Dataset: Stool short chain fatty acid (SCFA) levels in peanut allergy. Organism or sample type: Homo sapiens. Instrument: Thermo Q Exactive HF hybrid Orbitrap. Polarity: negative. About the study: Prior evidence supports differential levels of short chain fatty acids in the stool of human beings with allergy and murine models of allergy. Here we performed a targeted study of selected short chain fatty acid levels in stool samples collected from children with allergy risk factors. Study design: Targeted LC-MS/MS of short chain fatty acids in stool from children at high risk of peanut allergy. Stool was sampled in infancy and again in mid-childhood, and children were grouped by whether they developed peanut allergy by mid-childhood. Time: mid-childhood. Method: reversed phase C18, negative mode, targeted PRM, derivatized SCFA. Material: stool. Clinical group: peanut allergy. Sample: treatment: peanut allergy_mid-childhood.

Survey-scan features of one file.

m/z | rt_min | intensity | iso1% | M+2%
262.8512 | 6.95 | 1.1e4 | - | -
311.8335 | 6.95 | 1.1e4 | - | -
164.8967 | 6.95 | 1.1e4 | - | -
202.9968 | 6.95 | 1.0e4 | - | -
191.0184 | 6.95 | 9.5e3 | - | -
337.8888 | 6.95 | 9.1e3 | - | -
158.8922 | 6.95 | 8.0e3 | - | -
297.0003 | 6.95 | 7.5e3 | - | -
180.8121 | 6.95 | 9.3e3 | - | -
305.9178 | 6.95 | 8.5e3 | - | -
326.9037 | 6.95 | 7.8e3 | - | -
184.8947 | 6.95 | 7.6e3 | - | -
242.0087 | 6.95 | 5.9e3 | - | -
178.9930 | 6.96 | 1.8e4 | - | -
198.9222 | 6.96 | 1.4e4 | - | -
252.9939 | 6.96 | 1.0e4 | - | -
294.9858 | 6.96 | 7.1e3 | - | -
209.9207 | 6.96 | 1.6e4 | - | -
211.9178 | 6.96 | 9.4e3 | - | -
196.8846 | 6.96 | 6.5e3 | - | -
311.0161 | 6.96 | 6.3e3 | - | -
259.0361 | 6.96 | 6.0e3 | - | -
283.9469 | 6.96 | 1.0e4 | - | -
179.8411 | 6.96 | 6.9e3 | - | -
295.8817 | 6.96 | 6.3e3 | - | -
310.1046 | 6.97 | 9.5e3 | - | -
370.8864 | 6.97 | 6.1e3 | - | -
165.0184 | 6.97 | 2.4e4 | - | -
245.9886 | 6.97 | 9.0e3 | - | -
327.8593 | 6.97 | 6.4e3 | - | -
236.1037 | 6.97 | 6.4e3 | - | -
209.9207 | 6.98 | 1.4e4 | - | -
285.0167 | 6.98 | 6.0e3 | - | -
325.9011 | 6.99 | 1.0e4 | - | -
324.1201 | 6.99 | 9.3e3 | - | -
488.8288 | 6.99 | 7.9e3 | - | -
242.0797 | 6.99 | 6.3e3 | - | -
153.0159 | 6.99 | 6.0e3 | - | -
235.9918 | 6.99 | 2.0e4 | - | -
356.1101 | 6.99 | 6.3e3 | - | -
442.1291 | 6.99 | 1.0e4 | - | -
207.8772 | 6.99 | 8.8e3 | - | -
150.9459 | 6.99 | 8.6e3 | - | -
287.0160 | 6.99 | 7.2e3 | - | -
213.0553 | 7.00 | 2.3e4 | - | -
219.8622 | 7.00 | 1.8e4 | - | -
213.8727 | 7.00 | 1.2e4 | - | -
307.8749 | 7.00 | 8.5e3 | - | -
172.9288 | 7.00 | 6.0e3 | - | -
255.8575 | 7.00 | 1.0e4 | - | -
260.9992 | 7.00 | 6.1e3 | - | -
259.8162 | 7.01 | 2.2e4 | - | -
209.9206 | 7.01 | 1.4e4 | - | -
307.8561 | 7.01 | 8.0e3 | - | -
384.9942 | 7.01 | 6.5e3 | - | -
191.0192 | 7.02 | 1.1e4 | - | -
215.8863 | 7.02 | 1.1e4 | - | -
207.9844 | 7.02 | 9.4e3 | - | -
181.0110 | 7.02 | 7.0e3 | - | -
392.1830 | 7.03 | 1.5e4 | - | -
311.8749 | 7.03 | 7.8e3 | - | -
174.9968 | 7.03 | 1.1e4 | - | -
335.0998 | 7.03 | 2.1e4 | - | -
478.1249 | 7.03 | 7.0e3 | - | -
235.8605 | 7.04 | 2.4e4 | - | -
157.0497 | 7.04 | 7.2e3 | - | -
294.0733 | 7.04 | 6.0e3 | - | -
209.9207 | 7.04 | 1.4e4 | - | -
154.0136 | 7.04 | 7.6e3 | - | -
333.9380 | 7.04 | 5.9e3 | - | -
219.8450 | 7.05 | 1.3e4 | - | -
242.8744 | 7.05 | 7.4e3 | - | -
293.8849 | 7.06 | 1.7e4 | - | -
361.8724 | 7.06 | 1.4e4 | - | -
221.8421 | 7.06 | 9.8e3 | - | -
411.8547 | 7.06 | 6.0e3 | - | -
242.0135 | 7.06 | 6.0e3 | - | -
182.9766 | 7.06 | 5.9e3 | - | -
203.8439 | 7.07 | 1.5e4 | - | -
251.8220 | 7.07 | 7.8e3 | - | -
210.9830 | 7.07 | 6.3e3 | - | -
253.8605 | 7.07 | 2.3e4 | - | -
251.8635 | 7.07 | 2.3e4 | - | -
342.8248 | 7.07 | 9.0e3 | - | -
409.2094 | 7.07 | 8.7e3 | - | -
230.9086 | 7.07 | 8.1e3 | - | -
217.0125 | 7.07 | 7.1e3 | - | -
168.9909 | 7.07 | 6.2e3 | - | -
155.8647 | 7.07 | 1.1e4 | - | -
185.0812 | 7.07 | 7.4e3 | - | -
187.8729 | 7.08 | 1.6e4 | - | -
192.8898 | 7.08 | 7.6e3 | - | -
291.2001 | 7.08 | 6.0e3 | - | -
235.8613 | 7.08 | 2.4e4 | - | -
174.9979 | 7.08 | 1.2e4 | - | -
352.8721 | 7.08 | 9.1e3 | - | -
211.8303 | 7.08 | 8.9e3 | - | -
195.0244 | 7.08 | 8.0e3 | - | -
241.0386 | 7.09 | 1.7e4 | - | -
223.0280 | 7.09 | 1.3e4 | - | -
267.9087 | 7.09 | 1.1e4 | - | -
174.9141 | 7.09 | 9.8e3 | - | -
215.0130 | 7.09 | 7.0e3 | - | -
219.9308 | 7.09 | 6.2e3 | - | -
287.9127 | 7.09 | 6.4e3 | - | -
310.1046 | 7.10 | 9.4e3 | - | -
260.9993 | 7.10 | 6.2e3 | - | -
218.9819 | 7.10 | 6.0e3 | - | -
190.9929 | 7.10 | 6.8e3 | - | -
235.9899 | 7.11 | 2.3e4 | - | -
225.9153 | 7.11 | 1.4e4 | - | -
206.8397 | 7.11 | 7.7e3 | - | -
309.8564 | 7.12 | 1.4e4 | - | -
172.8294 | 7.12 | 1.4e4 | - | -
317.9451 | 7.12 | 8.5e3 | - | -
251.8221 | 7.12 | 6.5e3 | - | -
235.8610 | 7.13 | 2.3e4 | - | -
168.8354 | 7.13 | 1.6e4 | - | -
209.9207 | 7.13 | 1.4e4 | - | -
207.0506 | 7.13 | 7.1e3 | - | -
161.9020 | 7.13 | 6.1e3 | - | -
165.0548 | 7.13 | 6.0e3 | - | -
358.9950 | 7.13 | 5.9e3 | - | -
174.9139 | 7.13 | 9.3e3 | - | -
211.9921 | 7.13 | 6.0e3 | - | -
317.1506 | 7.14 | 7.0e3 | - | -
177.8647 | 7.14 | 7.1e3 | - | -
218.8534 | 7.15 | 6.5e3 | - | -
257.9189 | 7.15 | 6.0e3 | - | -
442.8941 | 7.16 | 8.4e3 | - | -
229.9370 | 7.16 | 6.9e3 | - | -
222.9995 | 7.17 | 6.7e3 | - | -
211.9178 | 7.17 | 6.2e3 | - | -
209.9206 | 7.18 | 1.3e4 | - | -
170.9862 | 7.18 | 8.6e3 | - | -
488.8287 | 7.18 | 8.0e3 | - | -
292.0576 | 7.18 | 1.7e4 | - | -
355.0201 | 7.18 | 6.3e3 | - | -
341.0891 | 7.19 | 2.1e4 | - | -
265.8864 | 7.19 | 9.7e3 | - | -
396.1794 | 7.19 | 8.2e3 | - | -
180.0407 | 7.19 | 1.1e4 | - | -
190.9930 | 7.19 | 7.7e3 | - | -
314.8740 | 7.19 | 6.4e3 | - | -
359.8713 | 7.19 | 5.9e3 | - | -
355.8619 | 7.20 | 6.5e3 | - | -
152.9774 | 7.20 | 6.1e3 | - | -
294.9820 | 7.20 | 5.9e3 | - | -
235.8612 | 7.20 | 2.3e4 | - | -
174.9139 | 7.20 | 9.0e3 | - | -
249.9637 | 7.20 | 7.7e3 | - | -
322.6145 | 7.21 | 1.7e4 | 39 | -
209.9206 | 7.21 | 1.3e4 | - | -
190.9929 | 7.21 | 7.5e3 | - | -
153.0159 | 7.21 | 6.2e3 | - | -
259.0361 | 7.21 | 1.6e4 | - | -
202.9932 | 7.22 | 6.9e3 | - | -
333.9382 | 7.22 | 6.3e3 | - | -
235.9900 | 7.22 | 2.4e4 | - | -
317.0891 | 7.22 | 1.1e4 | - | -
310.0681 | 7.23 | 2.8e4 | - | -
170.9865 | 7.23 | 9.6e3 | - | -
236.1037 | 7.23 | 6.1e3 | - | -
340.1150 | 7.23 | 7.5e3 | - | -
236.0674 | 7.24 | 1.6e4 | - | -
346.0449 | 7.24 | 1.4e4 | - | -
191.0191 | 7.24 | 6.5e3 | - | -
235.8612 | 7.24 | 2.2e4 | - | -
174.9140 | 7.24 | 9.3e3 | - | -
195.0032 | 7.24 | 7.0e3 | - | -
209.1852 | 7.24 | 1.1e4 | - | -
177.8440 | 7.25 | 6.9e3 | - | -
172.9289 | 7.25 | 6.6e3 | - | -
159.0653 | 7.25 | 5.9e3 | - | -
234.9340 | 7.25 | 1.1e4 | - | -
190.9929 | 7.26 | 7.5e3 | - | -
196.8846 | 7.26 | 6.6e3 | - | -
372.9023 | 7.26 | 6.6e3 | - | -
305.0066 | 7.26 | 6.0e3 | - | -
294.9857 | 7.26 | 6.0e3 | - | -
199.0970 | 7.27 | 8.5e3 | - | -
307.9164 | 7.27 | 7.8e3 | - | -
226.8974 | 7.27 | 6.3e3 | - | -
235.9901 | 7.27 | 2.4e4 | - | -
218.9883 | 7.27 | 1.6e4 | - | -
214.1444 | 7.28 | 6.8e3 | - | -
182.0643 | 7.28 | 1.2e4 | - | -
185.0812 | 7.28 | 7.0e3 | - | -
186.8873 | 7.28 | 6.5e3 | - | -
285.0367 | 7.28 | 6.2e3 | - | -
168.9909 | 7.28 | 6.0e3 | - | -
259.0361 | 7.29 | 8.6e3 | - | -
154.9909 | 7.29 | 6.6e3 | - | -
252.0990 | 7.29 | 6.6e3 | - | -
209.9207 | 7.29 | 1.4e4 | - | -
174.9967 | 7.29 | 1.1e4 | - | -
302.0549 | 7.30 | 2.7e4 | - | -
179.0455 | 7.30 | 1.2e4 | - | -
314.8507 | 7.30 | 7.7e3 | - | -
200.9189 | 7.30 | 7.3e3 | - | -
207.0506 | 7.30 | 6.3e3 | - | -
195.9240 | 7.30 | 6.3e3 | - | -
329.0740 | 7.31 | 2.0e4 | - | -
362.9691 | 7.31 | 1.8e4 | - | -
310.1570 | 7.31 | 1.6e4 | - | -
364.9668 | 7.31 | 1.1e4 | - | -
304.0519 | 7.31 | 7.8e3 | - | -
248.0311 | 7.31 | 1.6e4 | - | -
294.1097 | 7.31 | 1.1e4 | - | -
409.2093 | 7.31 | 1.1e4 | - | -
229.9369 | 7.31 | 7.1e3 | - | -
194.8551 | 7.31 | 6.4e3 | - | -
279.0098 | 7.32 | 6.8e3 | - | -
323.0400 | 7.32 | 6.6e3 | - | -
274.0203 | 7.32 | 6.5e3 | - | -
221.0238 | 7.32 | 6.4e3 | - | -
291.8837 | 7.32 | 6.4e3 | - | -
235.8610 | 7.33 | 2.3e4 | - | -
403.8784 | 7.33 | 9.4e3 | - | -
174.9139 | 7.33 | 9.4e3 | - | -
298.0179 | 7.33 | 9.0e3 | - | -
351.1674 | 7.33 | 7.9e3 | - | -
222.8988 | 7.33 | 7.3e3 | - | -
318.8749 | 7.33 | 6.5e3 | - | -
483.2099 | 7.34 | 1.0e4 | - | -
300.0739 | 7.34 | 8.0e3 | - | -
193.9261 | 7.34 | 7.8e3 | - | -
203.1475 | 7.34 | 2.1e4 | - | -
456.1910 | 7.34 | 1.6e4 | - | -
265.8899 | 7.34 | 1.2e4 | - | -
429.8598 | 7.34 | 7.8e3 | - | -
269.8450 | 7.35 | 7.7e3 | - | -
288.9366 | 7.35 | 7.1e3 | - | -
217.8835 | 7.35 | 8.1e3 | - | -
202.9968 | 7.35 | 6.8e3 | - | -
211.9178 | 7.35 | 6.5e3 | - | -
337.8888 | 7.35 | 6.1e3 | - | -
174.8282 | 7.36 | 6.8e3 | - | -
164.0344 | 7.36 | 6.2e3 | - | -
325.1218 | 7.36 | 6.2e3 | - | -
226.9272 | 7.37 | 7.5e3 | - | -
185.0271 | 7.37 | 7.0e3 | - | -
311.8519 | 7.37 | 6.8e3 | - | -
359.1402 | 7.37 | 1.7e4 | - | -
209.9206 | 7.37 | 1.3e4 | - | -
226.9003 | 7.37 | 8.9e3 | - | -
222.9107 | 7.37 | 8.0e3 | - | -
184.8965 | 7.37 | 6.9e3 | - | -
332.1212 | 7.38 | 2.7e4 | - | -
235.8613 | 7.38 | 2.2e4 | - | -
324.6201 | 7.38 | 1.8e4 | - | -
334.1182 | 7.38 | 8.8e3 | - | -
368.9992 | 7.38 | 6.9e3 | - | -
357.6161 | 7.38 | 1.1e4 | - | -
174.9141 | 7.38 | 9.2e3 | - | -
191.0184 | 7.38 | 7.0e3 | - | -
333.9381 | 7.38 | 6.8e3 | - | -
332.9221 | 7.39 | 6.0e3 | - | -
282.1096 | 7.39 | 7.7e3 | - | -
364.1320 | 7.39 | 6.4e3 | - | -
217.0125 | 7.39 | 6.1e3 | - | -
190.9926 | 7.39 | 9.6e3 | - | -
317.8303 | 7.39 | 7.8e3 | - | -
233.0678 | 7.39 | 6.9e3 | - | -
304.9173 | 7.40 | 1.2e4 | - | -
189.8883 | 7.40 | 6.3e3 | - | -
333.0018 | 7.40 | 6.2e3 | - | -
352.9879 | 7.40 | 6.0e3 | - | -
361.0131 | 7.40 | 5.9e3 | - | -
235.9900 | 7.40 | 2.3e4 | - | -
315.8332 | 7.40 | 1.0e4 | - | -
162.8382 | 7.41 | 1.5e4 | - | -
293.1257 | 7.41 | 2.1e4 | - | -
209.9206 | 7.41 | 1.3e4 | - | -
308.9162 | 7.41 | 1.2e4 | - | -
190.0010 | 7.41 | 6.7e3 | - | -
195.0046 | 7.42 | 6.2e3 | - | -
194.8551 | 7.42 | 6.0e3 | - | -
255.1238 | 7.42 | 1.6e4 | - | -
235.8612 | 7.43 | 2.2e4 | - | -
253.0506 | 7.43 | 1.4e4 | - | -
174.9140 | 7.43 | 9.8e3 | - | -
248.0799 | 7.43 | 6.8e3 | - | -
353.0244 | 7.43 | 6.3e3 | - | -
333.9381 | 7.43 | 6.6e3 | - | -
181.0111 | 7.43 | 6.4e3 | - | -
208.8367 | 7.43 | 6.3e3 | - | -
170.8324 | 7.43 | 2.5e4 | - | -
243.0091 | 7.43 | 7.1e3 | - | -
218.9629 | 7.44 | 6.7e3 | - | -
305.0066 | 7.44 | 6.6e3 | - | -
242.8745 | 7.44 | 6.1e3 | - | -
209.9206 | 7.44 | 1.2e4 | - | -
190.9930 | 7.44 | 9.8e3 | - | -
212.9104 | 7.44 | 7.5e3 | - | -
256.8462 | 7.44 | 7.1e3 | - | -
327.8593 | 7.44 | 6.5e3 | - | -
210.0515 | 7.45 | 2.5e4 | - | -
178.0250 | 7.45 | 9.5e3 | - | -
235.9901 | 7.46 | 2.3e4 | - | -
325.0976 | 7.46 | 1.3e4 | - | -
322.1953 | 7.46 | 6.3e3 | - | -
344.9791 | 7.46 | 1.4e4 | - | -
153.0159 | 7.46 | 8.6e3 | - | -
202.9968 | 7.46 | 6.4e3 | - | -
154.0136 | 7.46 | 6.3e3 | - | -
170.9866 | 7.47 | 1.4e4 | - | -
191.0189 | 7.47 | 7.8e3 | - | -
199.0970 | 7.47 | 7.0e3 | - | -
321.1919 | 7.47 | 2.8e4 | - | -
190.9930 | 7.47 | 1.4e4 | - | -
284.9804 | 7.47 | 7.0e3 | - | -
194.8551 | 7.47 | 6.3e3 | - | -
174.9978 | 7.48 | 1.1e4 | - | -
174.9140 | 7.48 | 9.4e3 | - | -
159.9382 | 7.48 | 7.1e3 | - | -
211.9178 | 7.48 | 6.8e3 | - | -
212.9977 | 7.49 | 9.1e3 | - | -
372.9030 | 7.49 | 6.4e3 | - | -
192.8898 | 7.49 | 6.4e3 | - | -
230.8997 | 7.50 | 6.2e3 | - | -
436.8773 | 7.50 | 6.1e3 | - | -
314.8740 | 7.50 | 7.3e3 | - | -
200.9190 | 7.50 | 7.0e3 | - | -
295.0410 | 7.50 | 6.2e3 | - | -
235.9901 | 7.51 | 2.3e4 | - | -
222.8988 | 7.51 | 7.1e3 | - | -
314.8508 | 7.51 | 5.9e3 | - | -
209.9207 | 7.52 | 1.3e4 | - | -
295.8818 | 7.52 | 6.5e3 | - | -
157.0497 | 7.52 | 6.4e3 | - | -
256.9853 | 7.52 | 7.1e3 | - | -
333.9382 | 7.53 | 7.2e3 | - | -
183.0067 | 7.53 | 6.0e3 | - | -
317.8304 | 7.53 | 6.1e3 | - | -
235.8606 | 7.53 | 2.3e4 | - | -
355.0036 | 7.54 | 6.1e3 | - | -
488.8288 | 7.55 | 8.5e3 | - | -
361.0131 | 7.56 | 6.4e3 | - | -
208.0358 | 7.56 | 1.5e4 | - | -
191.0189 | 7.56 | 6.5e3 | - | -
171.9309 | 7.56 | 6.1e3 | - | -
294.9857 | 7.57 | 6.6e3 | - | -
295.8817 | 7.57 | 6.1e3 | - | -
355.8619 | 7.57 | 5.9e3 | - | -
174.9966 | 7.57 | 1.1e4 | - | -
396.1313 | 7.57 | 8.0e3 | - | -
235.8612 | 7.58 | 2.3e4 | - | -
168.0294 | 7.58 | 6.0e3 | - | -
233.0042 | 7.59 | 8.3e3 | - | -
222.0881 | 7.59 | 5.9e3 | - | -
170.9866 | 7.59 | 1.2e4 | - | -
155.9305 | 7.59 | 7.2e3 | - | -
242.8744 | 7.59 | 6.8e3 | - | -
218.9857 | 7.60 | 1.4e4 | - | -
199.0970 | 7.60 | 6.0e3 | - | -
209.9206 | 7.60 | 1.1e4 | - | -
229.9973 | 7.62 | 6.3e3 | - | -
240.0446 | 7.62 | 8.4e3 | - | -
235.8612 | 7.63 | 2.2e4 | - | -
344.9791 | 7.63 | 1.1e4 | - | -
191.0189 | 7.63 | 8.0e3 | - | -
262.9760 | 7.63 | 2.6e4 | - | -
209.9207 | 7.63 | 1.4e4 | - | -
174.9140 | 7.63 | 9.2e3 | - | -
179.0342 | 7.64 | 1.0e4 | - | -
168.9910 | 7.64 | 7.8e3 | - | -
154.0136 | 7.64 | 7.7e3 | - | -
369.0192 | 7.64 | 6.7e3 | - | -
231.0085 | 7.64 | 6.6e3 | - | -
164.0345 | 7.64 | 6.5e3 | - | -
243.0091 | 7.64 | 6.4e3 | - | -
337.0131 | 7.64 | 6.0e3 | - | -
317.0229 | 7.64 | 5.9e3 | - | -
153.0159 | 7.64 | 5.9e3 | - | -
190.9930 | 7.64 | 1.2e4 | - | -
171.9309 | 7.65 | 7.0e3 | - | -
209.9207 | 7.65 | 1.2e4 | - | -
309.8796 | 7.65 | 6.8e3 | - | -
333.9382 | 7.65 | 6.0e3 | - | -
235.9902 | 7.66 | 2.3e4 | - | -
356.1102 | 7.66 | 8.9e3 | - | -
310.1046 | 7.66 | 8.3e3 | - | -
191.0190 | 7.66 | 7.1e3 | - | -
229.9370 | 7.66 | 6.8e3 | - | -
311.0161 | 7.66 | 7.3e3 | - | -
355.0036 | 7.66 | 6.4e3 | - | -
182.9766 | 7.66 | 6.1e3 | - | -
207.0080 | 7.66 | 6.0e3 | - | -
187.9412 | 7.67 | 1.0e4 | - | -
251.8221 | 7.67 | 6.2e3 | - | -
292.0062 | 7.68 | 6.4e3 | - | -
165.0184 | 7.68 | 1.8e4 | - | -
157.0497 | 7.68 | 6.9e3 | - | -
300.9916 | 7.68 | 6.1e3 | - | -
191.0183 | 7.68 | 6.5e3 | - | -
201.0538 | 7.69 | 7.0e3 | - | -
256.8463 | 7.69 | 6.4e3 | - | -
235.8611 | 7.70 | 2.2e4 | - | -
189.1126 | 7.70 | 1.2e4 | - | -
